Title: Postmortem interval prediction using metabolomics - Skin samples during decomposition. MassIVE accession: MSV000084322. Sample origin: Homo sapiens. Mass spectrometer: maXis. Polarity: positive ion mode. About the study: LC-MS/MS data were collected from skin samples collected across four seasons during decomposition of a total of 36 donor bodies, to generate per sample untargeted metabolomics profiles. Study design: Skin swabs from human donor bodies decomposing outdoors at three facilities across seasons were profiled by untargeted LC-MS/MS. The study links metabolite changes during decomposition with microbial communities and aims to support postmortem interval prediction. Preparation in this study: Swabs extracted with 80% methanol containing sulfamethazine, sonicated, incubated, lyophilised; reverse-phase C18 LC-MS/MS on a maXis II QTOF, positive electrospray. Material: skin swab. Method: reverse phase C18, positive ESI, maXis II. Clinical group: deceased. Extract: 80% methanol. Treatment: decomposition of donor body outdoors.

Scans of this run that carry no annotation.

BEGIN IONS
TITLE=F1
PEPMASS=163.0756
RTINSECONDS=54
105.028 100
127.077 25
106.035 16
105.065 11
END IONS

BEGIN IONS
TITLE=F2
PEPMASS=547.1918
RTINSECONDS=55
337.106 100
338.118 14
233.087 13
338.083 5
336.808 3
339.095 3
339.111 3
439.067 3
415.061 3
317.104 3
212.011 2
480.682 2
END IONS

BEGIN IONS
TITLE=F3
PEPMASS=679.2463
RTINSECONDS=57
365.133 100
337.106 49
338.112 14
365.088 13
366.137 13
367.134 5
337.042 5
365.027 4
336.997 4
338.912 4
334.076 3
261.121 3
339.118 3
142.838 3
336.904 3
366.086 3
231.061 3
457.050 2
END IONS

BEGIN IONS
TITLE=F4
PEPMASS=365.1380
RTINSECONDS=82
243.094 100
301.126 89
361.780 45
149.144 41
301.241 41
313.688 41
END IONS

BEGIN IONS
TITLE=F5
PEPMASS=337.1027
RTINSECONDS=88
337.100 100
323.284 3
333.195 2
END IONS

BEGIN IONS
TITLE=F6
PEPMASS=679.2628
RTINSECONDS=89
365.137 100
337.097 39
366.132 13
338.092 8
338.125 7
367.133 5
516.749 4
423.219 4
337.021 4
399.185 4
234.940 3
369.278 3
546.096 3
375.735 2
355.806 2
645.300 2
END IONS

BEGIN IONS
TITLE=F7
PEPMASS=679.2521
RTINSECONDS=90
365.139 100
337.106 41
366.140 23
338.115 12
365.067 7
337.021 7
338.075 6
286.070 5
367.136 3
388.071 3
366.070 3
295.001 3
368.453 3
338.001 2
637.059 2
END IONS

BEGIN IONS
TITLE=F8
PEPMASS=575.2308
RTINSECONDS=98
337.105 100
365.132 56
337.072 32
261.113 27
365.094 24
262.110 14
338.114 14
338.100 14
366.140 12
338.057 10
365.054 9
265.065 7
261.059 6
319.219 6
366.175 5
147.029 4
241.080 4
END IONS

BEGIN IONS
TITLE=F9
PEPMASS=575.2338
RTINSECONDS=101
337.102 100
365.125 86
261.103 71
338.107 51
366.150 46
365.086 32
117.927 21
366.123 19
262.106 18
337.984 16
365.052 14
340.071 14
338.063 14
233.072 11
414.952 11
234.083 10
349.073 10
184.950 9
243.084 9
336.986 9
367.146 9
337.419 7
365.916 5
261.802 5
END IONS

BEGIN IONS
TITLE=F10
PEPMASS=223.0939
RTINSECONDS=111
186.865 100
END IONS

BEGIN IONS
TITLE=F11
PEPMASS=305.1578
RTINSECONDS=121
305.161 100
204.108 11
282.018 10
266.194 4
END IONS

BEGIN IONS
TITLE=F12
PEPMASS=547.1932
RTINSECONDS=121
337.101 100
338.108 24
233.077 23
357.127 6
309.060 6
311.194 5
338.040 5
339.068 5
337.016 5
339.117 4
264.997 3
323.675 2
END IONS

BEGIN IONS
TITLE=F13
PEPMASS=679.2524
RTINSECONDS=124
365.139 100
337.105 77
366.129 23
338.118 14
367.145 12
337.058 11
364.912 7
456.161 6
362.212 5
535.298 5
415.109 4
368.136 4
485.052 4
364.370 3
467.110 3
401.072 3
338.045 3
467.181 2
212.073 2
366.339 2
END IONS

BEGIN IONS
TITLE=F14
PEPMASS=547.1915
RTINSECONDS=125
337.101 100
337.043 14
233.081 13
338.110 10
338.061 8
202.147 7
365.126 6
474.198 5
259.039 5
339.057 4
140.050 4
203.147 4
340.109 4
434.098 4
236.969 4
339.201 3
232.125 3
233.142 3
389.297 3
339.349 3
545.267 2
513.124 2
END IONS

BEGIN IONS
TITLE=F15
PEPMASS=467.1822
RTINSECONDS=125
319.199 100
259.078 97
283.020 91
456.091 80
130.043 78
224.140 75
108.968 72
221.142 72
303.057 59
337.117 53
447.227 53
465.133 52
267.112 42
465.473 28
461.288 17
END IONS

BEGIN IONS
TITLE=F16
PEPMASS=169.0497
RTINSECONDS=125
141.057 100
139.530 15
93.039 9
END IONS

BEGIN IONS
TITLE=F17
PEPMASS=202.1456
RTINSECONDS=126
88.036 100
183.058 81
156.147 77
167.070 66
184.125 53
143.069 50
184.137 50
166.987 45
185.138 45
156.114 39
186.160 33
142.124 30
END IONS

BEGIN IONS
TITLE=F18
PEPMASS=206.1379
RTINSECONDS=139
118.053 100
121.043 37
118.030 26
137.087 23
130.125 21
146.097 21
188.165 8
END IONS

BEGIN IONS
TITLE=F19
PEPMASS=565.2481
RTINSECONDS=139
251.118 100
337.101 45
338.107 35
252.124 27
365.091 20
337.192 19
252.044 18
407.122 18
449.231 18
253.138 16
121.998 15
365.118 14
413.107 14
269.106 13
366.118 12
555.112 12
249.123 11
366.147 11
523.042 9
337.154 8
291.282 6
338.150 6
122.854 6
335.231 6
563.322 5
259.032 4
562.058 4
END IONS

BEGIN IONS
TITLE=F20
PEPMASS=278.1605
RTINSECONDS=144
204.037 100
156.016 99
249.071 96
97.103 93
124.089 87
110.062 83
243.121 72
169.133 48
168.844 43
169.091 33
261.100 29
228.986 26
237.983 26
END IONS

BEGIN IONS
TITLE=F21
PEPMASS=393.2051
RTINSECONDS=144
393.203 100
209.081 13
267.157 5
235.078 5
267.045 4
167.036 4
222.044 4
209.059 3
219.059 3
211.810 2
233.072 2
227.083 1
136.030 1
378.756 1
END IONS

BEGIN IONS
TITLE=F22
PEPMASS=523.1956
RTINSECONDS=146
337.104 100
337.011 19
338.106 19
338.081 19
507.996 15
265.143 14
365.131 12
210.076 11
321.920 10
393.201 10
255.057 9
339.122 9
428.179 8
232.022 8
311.261 8
409.176 7
287.068 7
486.174 7
521.076 7
296.108 4
337.173 4
339.713 4
339.363 3
341.205 3
END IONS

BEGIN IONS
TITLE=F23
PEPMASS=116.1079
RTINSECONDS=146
116.106 100
93.544 4
END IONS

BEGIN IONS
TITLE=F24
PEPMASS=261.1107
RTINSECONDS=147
261.114 100
207.137 14
169.122 13
163.057 11
102.061 11
145.088 11
156.108 10
243.125 10
170.994 10
141.084 9
222.947 9
215.106 9
259.110 6
209.114 3
END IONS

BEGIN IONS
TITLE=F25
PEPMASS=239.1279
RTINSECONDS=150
163.078 100
239.125 67
125.062 31
175.097 26
197.036 25
105.031 19
164.077 19
221.117 18
119.059 18
167.856 17
END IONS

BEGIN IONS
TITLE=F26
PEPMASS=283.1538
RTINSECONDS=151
283.150 100
225.039 17
265.152 16
267.056 14
177.167 11
195.166 11
265.078 10
191.140 9
167.136 8
281.157 7
210.792 4
END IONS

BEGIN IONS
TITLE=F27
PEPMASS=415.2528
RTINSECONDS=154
177.115 100
133.087 66
177.096 22
195.105 20
371.233 20
227.080 20
265.071 20
246.026 17
318.120 16
372.250 15
178.123 14
89.055 14
149.081 14
327.202 14
374.114 14
157.110 14
223.152 14
211.157 12
310.233 12
283.138 12
274.053 11
219.117 10
225.071 9
239.134 9
332.063 7
331.960 6
325.007 5
283.176 5
END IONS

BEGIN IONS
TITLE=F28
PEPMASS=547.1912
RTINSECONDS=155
337.103 100
233.085 13
338.103 13
337.021 9
318.138 4
471.112 4
336.984 3
330.115 3
339.112 3
452.095 3
267.100 3
247.103 3
262.118 3
257.099 3
267.160 3
339.017 3
283.143 3
105.024 3
167.099 3
271.059 3
234.053 3
261.130 3
369.197 3
264.077 2
236.990 2
529.219 2
365.106 2
317.173 2
END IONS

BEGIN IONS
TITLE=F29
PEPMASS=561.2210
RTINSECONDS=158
387.130 100
249.063 20
388.133 20
231.056 16
213.047 8
337.107 8
405.134 8
195.038 6
389.144 5
231.101 4
387.005 3
338.108 3
385.137 3
385.102 3
406.158 3
509.158 3
402.056 2
389.062 2
428.160 2
181.053 2
251.092 2
332.108 2
214.053 2
233.069 2
284.026 2
460.160 2
END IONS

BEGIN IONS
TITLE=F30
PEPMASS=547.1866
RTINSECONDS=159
337.104 100
338.109 21
371.134 12
233.081 11
339.118 9
387.143 9
234.087 8
545.196 8
213.058 8
264.085 8
374.166 7
222.140 7
327.143 7
355.124 6
213.035 6
316.063 6
195.027 5
250.061 5
90.055 5
325.171 5
267.031 5
248.000 5
322.129 5
115.046 5
199.068 5
244.078 5
266.152 5
389.118 5
END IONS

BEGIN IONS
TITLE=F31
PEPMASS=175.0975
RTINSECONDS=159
175.102 100
157.088 57
95.079 27
111.069 23
163.010 14
121.035 13
END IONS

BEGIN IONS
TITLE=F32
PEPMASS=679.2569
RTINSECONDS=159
365.138 100
337.105 76
366.139 33
338.112 15
366.100 10
337.038 7
367.139 5
578.128 4
344.168 3
329.109 3
180.997 3
368.141 3
234.016 3
283.158 3
244.105 3
519.128 3
363.128 3
447.050 3
243.096 2
317.151 2
365.019 2
676.314 2
337.169 2
355.181 2
325.017 2
365.821 2
462.167 2
366.018 2
END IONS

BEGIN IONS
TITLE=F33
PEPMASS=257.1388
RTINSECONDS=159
257.137 100
239.126 12
238.186 11
164.060 10
109.096 8
84.961 7
212.084 7
127.073 6
160.089 6
98.061 6
186.148 6
235.087 6
149.100 5
150.858 4
182.119 4
END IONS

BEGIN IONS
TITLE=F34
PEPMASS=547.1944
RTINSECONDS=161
337.106 100
338.116 31
233.078 16
339.105 11
337.032 10
365.136 10
235.086 8
338.062 7
414.083 6
193.062 6
202.013 6
366.112 6
338.026 6
258.165 6
289.114 6
234.093 5
191.109 5
314.081 5
217.104 5
141.016 5
312.147 5
377.006 5
545.263 4
204.066 4
339.062 4
230.176 4
317.153 4
279.074 4
END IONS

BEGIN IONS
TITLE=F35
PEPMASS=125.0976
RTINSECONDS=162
125.096 100
97.097 14
120.983 11
107.087 6
END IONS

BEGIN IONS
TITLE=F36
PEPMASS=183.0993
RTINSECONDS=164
183.097 100
139.035 39
75.037 9
148.848 5
END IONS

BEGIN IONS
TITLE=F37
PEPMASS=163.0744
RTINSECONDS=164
163.078 100
121.015 16
105.023 11
105.032 11
END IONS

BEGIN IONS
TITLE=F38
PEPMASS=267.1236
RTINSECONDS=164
249.118 100
190.132 31
209.115 30
227.077 29
99.085 28
188.074 27
159.087 24
226.078 24
187.147 24
125.093 23
215.038 23
251.122 23
237.060 22
249.007 22
247.240 21
248.169 21
122.055 19
253.127 18
191.094 16
249.069 15
207.132 13
244.986 13
221.102 12
250.099 11
END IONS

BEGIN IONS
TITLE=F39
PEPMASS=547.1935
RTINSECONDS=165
337.107 100
233.079 17
338.102 17
234.073 9
545.187 8
337.995 6
337.177 5
427.281 5
203.047 4
287.095 4
400.204 4
249.050 4
181.047 4
373.223 4
307.191 4
315.116 3
232.169 3
323.174 3
307.150 3
165.052 3
232.074 3
319.071 3
355.103 3
316.119 3
339.227 3
243.083 2
339.113 2
378.124 2
END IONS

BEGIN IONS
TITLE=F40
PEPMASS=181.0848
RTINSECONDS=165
181.081 100
164.176 8
END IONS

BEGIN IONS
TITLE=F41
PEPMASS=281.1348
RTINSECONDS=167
281.139 100
139.036 14
265.245 13
272.128 11
139.109 9
166.097 8
219.097 8
127.074 7
195.099 7
261.165 7
245.127 7
256.128 7
261.105 7
259.101 7
218.169 6
201.154 5
279.083 5
279.218 3
101.063 3
END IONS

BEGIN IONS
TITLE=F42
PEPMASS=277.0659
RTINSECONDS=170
277.065 100
275.092 48
185.114 36
236.998 34
243.151 27
151.150 27
197.097 26
237.087 25
205.079 23
242.145 18
173.127 17
187.861 17
179.112 16
274.983 12
191.142 11
125.098 5
END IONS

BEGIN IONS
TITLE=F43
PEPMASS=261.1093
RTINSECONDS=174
261.110 100
227.128 34
245.142 19
189.109 11
122.094 6
228.173 5
123.080 5
167.103 5
225.132 5
242.135 5
216.158 4
177.081 4
153.084 4
97.103 4
241.089 3
227.166 3
210.159 3
225.042 3
207.148 2
107.089 2
125.087 2
76.101 1
END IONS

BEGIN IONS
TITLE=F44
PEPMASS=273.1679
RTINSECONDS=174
273.165 100
193.994 27
231.120 23
194.162 21
251.029 21
101.060 20
239.122 20
109.017 19
169.098 19
262.996 17
256.192 14
257.124 13
186.053 12
254.113 11
218.109 7
198.147 5
210.125 5
END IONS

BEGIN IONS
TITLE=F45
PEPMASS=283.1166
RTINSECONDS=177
264.122 100
86.949 99
247.243 99
281.127 99
109.973 96
202.104 85
122.073 78
247.088 78
193.075 77
263.161 77
169.104 75
267.163 74
105.034 71
167.066 71
241.072 71
155.102 70
267.231 70
248.244 68
263.127 68
264.157 67
225.089 64
105.010 62
239.181 62
266.138 61
178.082 58
281.209 58
115.082 54
223.101 52
END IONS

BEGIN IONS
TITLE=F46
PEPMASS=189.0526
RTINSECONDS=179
189.055 100
90.059 19
171.069 13
152.120 12
171.107 8
END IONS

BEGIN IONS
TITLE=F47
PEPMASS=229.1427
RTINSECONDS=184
229.141 100
193.126 34
151.052 30
105.030 30
109.096 25
151.076 25
165.082 25
106.892 23
85.032 20
173.120 19
211.182 18
169.002 17
212.132 16
175.117 15
210.128 14
150.058 7
186.202 6
86.887 6
END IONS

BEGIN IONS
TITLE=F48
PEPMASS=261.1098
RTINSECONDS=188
261.106 100
242.179 12
200.171 12
225.159 11
203.141 10
196.132 9
109.105 7
183.131 7
226.141 7
245.141 6
173.130 6
243.150 6
242.130 6
224.129 5
168.147 5
237.066 5
95.081 5
173.084 5
97.026 5
158.080 5
259.097 4
184.975 3
END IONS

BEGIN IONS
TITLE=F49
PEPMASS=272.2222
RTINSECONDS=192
254.211 100
172.131 88
175.873 46
157.078 42
236.184 42
184.136 37
111.043 35
143.106 34
256.229 31
262.964 31
100.035 29
141.015 29
169.091 29
175.077 28
210.086 28
212.210 27
173.111 25
206.150 24
219.146 24
253.147 23
100.901 22
218.123 20
254.146 19
238.154 19
200.163 16
149.053 15
199.051 15
254.745 10
END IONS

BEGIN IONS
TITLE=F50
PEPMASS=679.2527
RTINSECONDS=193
365.136 100
337.105 41
366.140 18
338.108 10
335.185 9
367.151 3
155.096 3
243.103 3
367.212 3
339.058 2
384.169 2
337.182 2
366.044 2
364.177 2
669.831 2
END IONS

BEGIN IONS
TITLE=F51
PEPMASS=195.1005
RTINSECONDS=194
195.099 100
149.095 28
79.054 17
117.071 16
127.078 16
149.058 15
177.091 12
131.087 12
167.115 11
179.110 11
177.116 8
END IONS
